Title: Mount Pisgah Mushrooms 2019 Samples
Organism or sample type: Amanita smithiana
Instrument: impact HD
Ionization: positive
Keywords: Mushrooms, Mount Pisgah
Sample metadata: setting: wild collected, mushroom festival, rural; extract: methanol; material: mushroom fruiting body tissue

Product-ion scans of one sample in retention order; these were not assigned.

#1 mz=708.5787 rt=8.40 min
- low (0-5%): 144.0762 161.9932 193.0654 195.0766 237.1374 437.1819 440.2000 447.3441 448.3537 453.1628 460.3521 497.2719 705.5127 706.5579
- mid (5-20%): 236.1340 428.3322 439.1953 480.3648 496.2624 498.3791 499.3775 552.3298 553.3269 608.3963 609.4081 665.4700
- high (20-50%): 446.3395 495.2617 551.3220 663.4509 664.4559
- top (50-100%): 607.3888 708.5803

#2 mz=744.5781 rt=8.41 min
- low (0-5%): 175.0108 236.1290 295.1406 377.2599 502.3435 569.5197 601.5250 605.5424 664.0437 741.6284 742.6752
- mid (5-20%): 124.9107 142.9251 222.1165 415.2624 416.2771 462.2024 464.2112 484.3637 498.3762 603.5317 659.5174 671.5461 672.5543 685.4379 741.4514 741.5309 742.4515 742.5694 742.6106
- high (20-50%): 461.1996 463.2148 658.5129 670.5405
- top (50-100%): 657.5062 744.5766

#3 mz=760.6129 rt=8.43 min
- low (0-5%): 64.9438 102.0983 144.0773 200.1098 207.0834 237.1369 337.2676 417.2826 436.3724 481.3610 482.3688 500.3916 501.3815 502.4105 575.5058 576.5076 599.4926 600.5099 601.5050 670.5172 671.5234 673.4864 673.5302 684.5651 757.4053 757.5571 757.6452 758.5909
- mid (5-20%): 101.0422 184.0519 236.1333 480.3655
- high (20-50%): 498.3751 499.3781
- top (50-100%): 760.6106

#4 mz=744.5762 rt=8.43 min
- low (0-5%): 80.9146 142.0970 236.1371 355.2123 377.2527 379.2725 415.2749 498.3731 604.5405 742.5702
- mid (5-20%): 124.9128 462.2059 464.2295 484.3706 601.5206 602.5226 605.5427 659.5229 660.5425 670.5438 671.5381 673.5714 685.4312 686.4388 741.5212 741.5826 741.6353 742.4556 742.6509
- high (20-50%): 461.1979 463.2169 658.5096 741.4486
- top (50-100%): 657.5057 744.5746

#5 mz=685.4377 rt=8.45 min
- low (0-5%): 685.5798
- top (50-100%): 685.4364

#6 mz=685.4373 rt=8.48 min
- low (0-5%): 683.6124
- top (50-100%): 685.4366

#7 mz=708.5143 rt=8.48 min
- low (0-5%): 236.1323 383.1385 428.3276 440.2030 447.3486 460.3554 498.2660 498.3731 499.3845 554.3419 610.3977 666.4594 705.3859
- mid (5-20%): 439.1966 446.3430 497.2700 553.3358 609.3967 665.4628
- high (20-50%): 496.2673 552.3320 608.3945 664.4587
- top (50-100%): 495.2624 551.3270 607.3898 663.4547

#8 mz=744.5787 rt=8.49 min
- low (0-5%): 88.0821 120.9377 124.9097 253.1278 283.0928 339.2725 465.2947 601.5232 660.5347 685.5701
- mid (5-20%): 142.9211 377.2557 406.3217 415.2776 462.2024 463.2820 464.2206 551.3361 659.5188 670.5424 671.5455 686.4417 687.4499 741.5978 741.6428 742.4488 742.5503 742.6145
- high (20-50%): 461.2014 463.2123 658.5097 685.4380 741.4438
- top (50-100%): 657.5044 744.5820

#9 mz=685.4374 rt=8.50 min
- top (50-100%): 685.4373

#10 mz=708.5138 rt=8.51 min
- low (0-5%): 236.1313 383.1347 440.1988 497.2654 498.3774 554.3339 610.3947 666.4588 708.5168
- mid (5-20%): 439.1960 446.3408 553.3331 609.4019 665.4623
- high (20-50%): 496.2667 552.3305 608.3947 664.4580
- top (50-100%): 495.2625 551.3273 607.3907 663.4545

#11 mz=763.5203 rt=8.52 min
- low (0-5%): 83.0543 86.0278 102.0984 133.9931 135.0959 144.0757 162.0873 163.9853 176.0461 237.1350 481.3646 482.3841 496.2725 501.3963 502.4045 575.4970 599.5173 601.5204 602.5293 603.5218 663.4445 673.5384 674.5378 705.4334 761.4454 761.5093
- mid (5-20%): 102.0425 104.0791 236.1323 480.3632 500.3839
- high (20-50%): 499.3801
- top (50-100%): 101.0415 498.3761 760.6121 761.6162

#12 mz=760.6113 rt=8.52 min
- low (0-5%): 59.0255 80.9145 97.0456 100.0823 101.0073 102.0447 102.0977 133.9957 144.0766 175.0134 195.0835 481.3655 500.3836 502.4062 575.5029 601.5131 602.5358 603.5387 604.5407 663.4586 670.5069 671.5116 672.5261 673.4856 673.5419 675.5504 757.5593 758.4312 758.6072
- mid (5-20%): 184.0526 236.1324 480.3636 499.3781
- high (20-50%): 498.3742
- top (50-100%): 101.0415 760.6115

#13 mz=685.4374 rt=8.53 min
- top (50-100%): 685.4367

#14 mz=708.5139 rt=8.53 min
- low (0-5%): 236.1328 383.1345 440.1990 446.3426 447.3438 666.4692 708.5164
- mid (5-20%): 439.1985 497.2722 553.3327 609.3990 665.4606
- high (20-50%): 496.2655 552.3295 608.3934 664.4582
- top (50-100%): 495.2626 551.3266 607.3909 663.4551

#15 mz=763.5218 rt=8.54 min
- low (0-5%): 97.0450 100.0822 101.0199 102.0440 102.0979 103.0555 104.0415 104.0784 175.0152 184.0516 237.1354 436.3741 437.1842 481.3638 482.3774 495.2647 502.4044 551.3359 575.5040 603.5381 604.5453 607.3922 645.5272 663.4558 673.5243 674.5447 760.4595 761.4679
- mid (5-20%): 236.1348 480.3626 499.3794 500.3883
- high (20-50%): 498.3739 761.6184
- top (50-100%): 101.0414 760.6121

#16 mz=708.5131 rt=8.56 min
- low (0-5%): 236.1325 383.1339 428.3290 440.2032 441.2050 447.3407 480.3669 497.2676 498.3756 554.3397 610.3970 666.4596 708.5082
- mid (5-20%): 439.1978 446.3441 553.3311 609.3935 665.4628
- high (20-50%): 496.2664 552.3304 608.3935 664.4589
- top (50-100%): 495.2628 551.3256 607.3907 663.4536

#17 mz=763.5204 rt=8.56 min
- low (0-5%): 97.0461 100.0796 102.0438 102.1002 104.0785 144.0766 162.0918 163.9837 176.0501 184.0525 197.0583 237.1353 319.1466 481.3676 501.3896 503.4134 551.3267 575.5054 576.4958 601.5197 603.5409 645.5441 663.4473 673.4904 673.5375 761.4569 761.5434
- mid (5-20%): 236.1322 480.3623 499.3766 500.3857 502.4081
- high (20-50%): 498.3748
- top (50-100%): 101.0415 760.6101 761.6140

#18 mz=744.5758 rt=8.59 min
- low (0-5%): 64.9424 142.0957 142.9229 175.0113 411.1345 415.2758 437.1856 444.3398 453.2025 465.2192 499.3745 605.5485 653.6166 660.5256 672.5466 685.4862 741.5364
- mid (5-20%): 124.9106 236.1281 461.1983 463.2212 463.2838 464.2127 484.3601 603.5385 659.5189 670.5372 671.5552 685.4384 741.6561 742.4509 742.6655
- high (20-50%): 658.5107 741.4448
- top (50-100%): 657.5087 744.5788

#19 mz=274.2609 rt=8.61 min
- low (0-5%): 88.0470 91.0275 102.0625 191.0659 212.2224 230.1238 257.2453
- mid (5-20%): 106.0588 230.2337 254.2336 256.2497
- top (50-100%): 274.2603

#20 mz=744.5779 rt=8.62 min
- low (0-5%): 86.0675 142.9234 255.0997 265.2336 406.3235 415.2854 464.2212 484.3424 601.5203 605.5530 641.5089 660.5008 672.5585 673.5659 685.4278 742.5802
- mid (5-20%): 124.9109 355.2144 462.2011 463.2741 604.5405 659.5123 671.5382 686.4469 741.6479 742.4539 742.6541
- high (20-50%): 461.1995 463.2144 658.5110 670.5392 741.4496
- top (50-100%): 657.5100 744.5770

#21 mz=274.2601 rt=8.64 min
- low (0-5%): 70.0308 102.0595 129.0432 149.0635 230.1220
- mid (5-20%): 88.0442 106.0564 254.2333 256.2498 257.2551
- top (50-100%): 274.2598

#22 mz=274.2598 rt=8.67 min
- low (0-5%): 95.0584 105.0392 148.0648 184.9613 205.0831 212.2208 218.0926 233.1167 254.2324
- mid (5-20%): 88.0455 102.0627 106.0567 117.0445 191.0651 256.2459 257.2509
- top (50-100%): 274.2606

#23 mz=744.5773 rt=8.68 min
- low (0-5%): 86.0653 123.0134 204.0514 251.0720 385.2029 415.2738 437.1806 443.2795 464.2163 498.3767 559.5101 604.5371 605.5508 617.5222 641.5081 660.5238 685.4398 685.4915 742.6200 742.7023
- mid (5-20%): 142.9251 461.1925 463.2253 659.5214 670.5433 671.5323 672.5387 741.6161 741.6638 742.4507
- high (20-50%): 658.5102 741.4505
- top (50-100%): 657.5107 744.5763

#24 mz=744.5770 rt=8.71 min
- low (0-5%): 124.9102 130.0611 142.9220 293.1182 305.2307 416.2766 464.2113 465.2292 605.5510 673.5703 685.4407 742.5119 742.6775
- mid (5-20%): 463.2144 484.3588 659.5190 670.5373 671.5294 741.4460 741.6595 742.4482
- high (20-50%): 461.1970 658.5148
- top (50-100%): 657.5091 744.5782

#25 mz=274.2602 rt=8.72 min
- low (0-5%): 106.0569 135.8975 151.0600 272.1830
- mid (5-20%): 70.0308 88.0444 102.0627 155.0658 191.0631 230.1230 230.2328 254.2302 272.1365
- high (20-50%): 256.2478
- top (50-100%): 274.2597

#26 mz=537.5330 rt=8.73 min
- low (0-5%): 123.0135 137.0346 256.2474 277.1290 284.2741 300.2989 310.2995 311.2792 499.2751 537.5345
- high (20-50%): 281.2827 283.2686 299.2927
- top (50-100%): 282.2661

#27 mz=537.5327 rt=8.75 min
- low (0-5%): 176.0461 284.2744 300.2975 311.2843 535.2787 537.5349
- mid (5-20%): 281.2819 283.2690
- high (20-50%): 299.2935
- top (50-100%): 282.2660

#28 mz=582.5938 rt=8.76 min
- low (0-5%): 87.0126 121.0371 133.9950 137.0301 176.0442 184.9586 235.1133 271.2570 284.2702 301.2967 310.3005 311.1344 519.5199 539.5483 579.3547
- mid (5-20%): 300.2975 538.5383
- high (20-50%): 281.2832 283.2691 299.2931 537.5336
- top (50-100%): 282.2665

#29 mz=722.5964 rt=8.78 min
- low (0-5%): 120.9383 144.0794 176.0433 237.1401 442.3461 462.3699 463.2151 480.3690 481.3678 495.2663 499.3781 500.3801 551.3262 601.5187 602.5151 603.5281 604.5369 607.3867 608.3947 621.4807 623.5007 624.5029 625.5201 626.5208 663.4576 719.4689 719.5670 720.5686 720.6297
- mid (5-20%): 236.1331 461.3639 498.3758 686.4433
- high (20-50%): 460.3594 685.4377
- top (50-100%): 722.5959

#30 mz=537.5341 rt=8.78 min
- low (0-5%): 118.0548 133.9932 162.0263 165.0627 175.0137 176.0447 237.0951 254.2324 256.2489 262.2387 281.0892 284.2735 311.2802 363.1707 366.1651 499.2683 521.3389 534.3569 535.3184 537.5339
- mid (5-20%): 281.2816 283.2686 300.3015
- high (20-50%): 299.2934
- top (50-100%): 282.2663

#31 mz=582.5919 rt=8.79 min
- low (0-5%): 209.0641 235.1103 303.1772 309.1226 323.1389 335.1808 337.0146
- mid (5-20%): 300.2968 579.3026
- high (20-50%): 281.2825 283.2697 299.2934 537.5352
- top (50-100%): 282.2656

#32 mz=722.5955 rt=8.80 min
- low (0-5%): 120.9380 123.0895 137.0321 144.0786 162.0931 237.1374 263.2222 443.3523 462.1987 462.3717 481.3683 495.2514 500.3878 551.3250 599.4946 601.5173 602.5214 603.5331 607.3895 621.4631 624.5104 625.5146 663.4447 719.4576 720.6311
- mid (5-20%): 236.1314 442.3459 461.3580 480.3643 498.3771 499.3759 623.5058 686.4408
- high (20-50%): 460.3582 685.4348
- top (50-100%): 722.5955

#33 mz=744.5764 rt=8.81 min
- low (0-5%): 123.0139 124.9089 125.0718 142.9287 176.0441 253.1251 325.2011 329.1541 377.2560 385.1519 399.1836 415.2775 416.2787 462.2054 465.2828 534.4110 601.5109 672.5524 685.4407 741.5349
- mid (5-20%): 461.2018 463.2161 659.5238 670.5387 671.5399 741.4410 741.6451 742.4477 742.6674
- high (20-50%): 658.5107
- top (50-100%): 657.5081 744.5804

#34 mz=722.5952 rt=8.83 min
- low (0-5%): 109.0713 120.9390 144.0779 162.0901 237.1382 443.3472 462.3629 481.3674 495.2623 499.3777 500.3895 551.3232 599.5115 601.5146 602.5208 603.5350 607.3829 621.4803 624.5021 625.5182 663.4487 719.4581 719.5680 720.4557 720.5800 720.6542
- mid (5-20%): 236.1332 442.3479 461.3631 480.3634 498.3729 623.4991 686.4447
- high (20-50%): 460.3582 685.4368
- top (50-100%): 722.5954

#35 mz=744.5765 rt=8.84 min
- low (0-5%): 74.0589 142.9226 181.0639 377.2678 406.3226 415.2896 417.2897 465.2929 501.3906 606.5630 659.4511 660.5219 672.5432 685.4907 741.5295 741.5866 741.6854 742.4598 742.5665
- mid (5-20%): 124.9114 393.2957 461.1967 463.2099 484.3545 659.5244 670.5380 671.5387 685.5579 741.4438 741.6323
- top (50-100%): 657.5069 658.5124 744.5775

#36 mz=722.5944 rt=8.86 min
- low (0-5%): 120.9384 144.0769 162.0894 237.1359 443.3518 460.2865 474.3717 480.3641 481.3683 495.2617 499.3843 551.3140 552.3280 599.5058 601.5172 602.5209 603.5347 604.5393 607.3878 621.4856 624.5009 625.5133 663.4588 719.4606 719.5565 720.4723 720.6329
- mid (5-20%): 236.1332 442.3477 461.3645 498.3753 623.5043 685.4388 686.4387
- high (20-50%): 460.3587
- top (50-100%): 722.5958

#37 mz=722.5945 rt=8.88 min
- low (0-5%): 95.0540 120.9393 144.0771 237.1357 265.2377 443.3507 462.3641 474.3722 481.3631 495.2633 500.3850 551.3263 601.5196 602.5191 603.5281 604.5261 607.3913 622.4892 623.5027 624.4991 625.5230 663.4500 687.4402 719.4659 720.4600 720.6326
- mid (5-20%): 236.1324 442.3474 461.3627 480.3629 498.3752 499.3770 686.4437
- high (20-50%): 460.3585 685.4364
- top (50-100%): 722.5947

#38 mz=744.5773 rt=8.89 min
- low (0-5%): 123.0167 162.0293 181.0628 184.9556 236.1408 237.0952 269.1173 305.2286 415.2768 416.2795 459.2093 462.1970 605.5382 627.6024 672.5380 686.4418 741.6895 742.6904
- mid (5-20%): 142.9230 461.2026 463.2132 659.5113 670.5401 671.5366 741.4500 741.5486 742.4525
- high (20-50%): 658.5081
- top (50-100%): 657.5093 744.5787

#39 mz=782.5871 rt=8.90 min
- low (0-5%): 105.0410 122.0683 124.0589 146.9582 162.9745 186.0590 207.9762 415.2782 417.2927 429.3100 437.1823 495.2601 498.3761 551.3182 575.4948 597.4791 645.5499 663.4509 683.6830 708.5574 709.5569 709.6092 723.6043 739.4260 779.3749 779.4897 779.5963 779.6957 780.5526
- mid (5-20%): 185.0566 696.5322 697.5319 722.5921 782.5917
- high (20-50%): 695.5215
- top (50-100%): 184.0529

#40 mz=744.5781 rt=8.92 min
- low (0-5%): 123.0150 124.9092 137.0309 142.9242 177.0441 325.2028 377.2495 464.2282 487.3925 605.5535 641.5010 658.7033 660.5206 672.5352 685.5062 741.5771 742.3831
- mid (5-20%): 234.8308 393.2962 415.2793 461.2000 462.2113 465.2213 502.3452 659.5189 671.5428 741.6193 741.6861 742.4497 742.6423
- high (20-50%): 463.2116 670.5444 741.4480
- top (50-100%): 657.5098 658.5089 744.5806
